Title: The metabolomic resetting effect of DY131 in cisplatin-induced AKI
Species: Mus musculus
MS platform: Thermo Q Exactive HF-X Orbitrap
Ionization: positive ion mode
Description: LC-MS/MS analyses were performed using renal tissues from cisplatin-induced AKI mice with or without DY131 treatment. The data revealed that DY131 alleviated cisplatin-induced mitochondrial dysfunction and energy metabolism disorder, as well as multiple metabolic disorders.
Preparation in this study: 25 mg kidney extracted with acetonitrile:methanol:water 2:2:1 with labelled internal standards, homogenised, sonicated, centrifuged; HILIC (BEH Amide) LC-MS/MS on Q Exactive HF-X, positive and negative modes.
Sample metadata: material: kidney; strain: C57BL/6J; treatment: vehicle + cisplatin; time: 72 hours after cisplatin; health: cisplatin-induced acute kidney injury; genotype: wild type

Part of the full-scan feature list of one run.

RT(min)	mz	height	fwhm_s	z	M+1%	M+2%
7.73	423.0	2.1e5	7	1	16	-
7.73	138.1	2.0e5	8	-	-	-
7.73	282.1	1.5e5	7	-	-	-
7.73	568.2	1.5e5	5	-	-	-
7.73	511.1	1.5e5	4	-	-	-
7.73	546.2	1.3e5	6	1	31	-
7.73	465.1	1.1e5	7	-	-	-
7.73	225.2	1.1e5	22	-	-	-
7.73	528.2	4.4e4	6	-	-	-
7.73	177.1	4.1e4	16	-	-	-
7.73	563.2	4.0e4	5	-	-	-
7.73	210.0	3.4e4	13	-	-	-
7.73	210.2	2.4e4	15	-	-	-
7.74	398.1	1.3e5	6	-	-	-
7.74	186.1	1.1e5	9	-	-	-
7.74	284.2	5.6e4	30	-	-	-
7.74	299.2	2.9e4	6	-	-	-
7.74	326.2	2.5e4	14	-	-	-
7.74	243.1	2.2e4	20	-	-	-
7.74	176.1	2.1e4	10	-	-	-
7.74	179.1	1.7e4	29	-	-	-
7.76	202.1	1.2e5	7	-	-	-
7.76	300.1	1.1e5	5	1	29	-
7.76	192.0	4.5e4	8	-	-	-
7.76	273.1	2.8e4	8	-	-	-
7.76	278.0	1.4e4	6	-	-	-
7.78	584.1	1.4e5	7	1	21	-
7.78	422.0	6.8e4	6	-	-	-
7.78	305.1	3.5e4	4	-	-	-
7.79	184.1	3.9e5	8	-	-	-
7.79	358.1	2.6e5	5	-	-	-
7.79	371.0	2.1e5	7	-	-	-
7.79	697.1	1.6e5	4	-	-	-
7.79	337.1	7.2e4	22	-	-	-
7.79	550.1	4.6e4	8	-	-	-
7.79	661.1	4.4e4	5	-	-	-
7.79	408.2	1.6e4	13	-	-	-
7.81	586.2	2.8e5	5	1	31	12
7.81	343.1	4.1e4	5	-	-	-
7.81	228.2	4.0e4	9	-	-	-
